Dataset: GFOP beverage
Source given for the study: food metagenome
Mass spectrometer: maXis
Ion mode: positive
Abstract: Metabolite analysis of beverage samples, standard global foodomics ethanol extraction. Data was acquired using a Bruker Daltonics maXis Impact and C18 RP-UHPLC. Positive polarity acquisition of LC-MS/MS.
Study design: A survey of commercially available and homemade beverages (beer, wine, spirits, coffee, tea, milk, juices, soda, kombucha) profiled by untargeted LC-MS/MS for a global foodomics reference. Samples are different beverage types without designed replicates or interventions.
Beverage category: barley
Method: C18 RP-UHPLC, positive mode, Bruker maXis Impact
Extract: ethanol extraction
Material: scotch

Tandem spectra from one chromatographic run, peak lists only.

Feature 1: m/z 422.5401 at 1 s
strong (>30%): 131.0015 149.0121 167.0235
medium (5-30%): 98.9757 233.0307

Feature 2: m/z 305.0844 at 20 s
strong (>30%): 305.0844
medium (5-30%): 81.0348 85.0306 95.0504 97.0292 109.0281 111.0450 123.0439 125.0242 127.0392 139.0430 147.0456 153.0570 155.0340 163.0409 165.0544 195.0658 303.1043

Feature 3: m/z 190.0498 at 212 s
strong (>30%): 122.0358 133.0291 137.0607 150.0306 178.0265
medium (5-30%): 94.0418 105.0310 134.0392 149.0573 161.0221

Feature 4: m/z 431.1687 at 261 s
strong (>30%): 431.1697
medium (5-30%): 167.0701 169.0754 205.0479 234.0853 337.0771 357.0949
weak (<5%): 107.0476 168.0763 203.0609 219.0612 333.1328 375.0803

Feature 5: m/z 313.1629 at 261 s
strong (>30%): 156.0126 156.0772
medium (5-30%): 92.0509 108.0450 149.0604 154.0620 155.0684 157.0797 173.0582 218.0225 230.0809 245.1037 311.0824
weak (<5%): 110.0607 127.0516 141.0534 157.0129 158.0083

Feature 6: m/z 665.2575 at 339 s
strong (>30%): 440.1453 622.0265 665.2557
medium (5-30%): 425.1195 441.1451
weak (<5%): 442.1344 464.1236 540.0099

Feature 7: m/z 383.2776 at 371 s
strong (>30%): 383.2765
medium (5-30%): 381.2724

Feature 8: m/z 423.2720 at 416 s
strong (>30%): 423.2723
medium (5-30%): 131.0011 149.0111
weak (<5%): 98.9757 167.0219 331.9531

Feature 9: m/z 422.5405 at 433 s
strong (>30%): 131.0018 149.0130 167.0201 275.2039 293.2086

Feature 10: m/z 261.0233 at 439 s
strong (>30%): 131.0022 149.0127 167.0238
medium (5-30%): 112.9924 166.9829 184.9881 223.0480

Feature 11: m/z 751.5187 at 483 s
strong (>30%): 751.5186
weak (<5%): 177.1130

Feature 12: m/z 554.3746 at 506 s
strong (>30%): 554.3733
weak (<5%): 505.3311
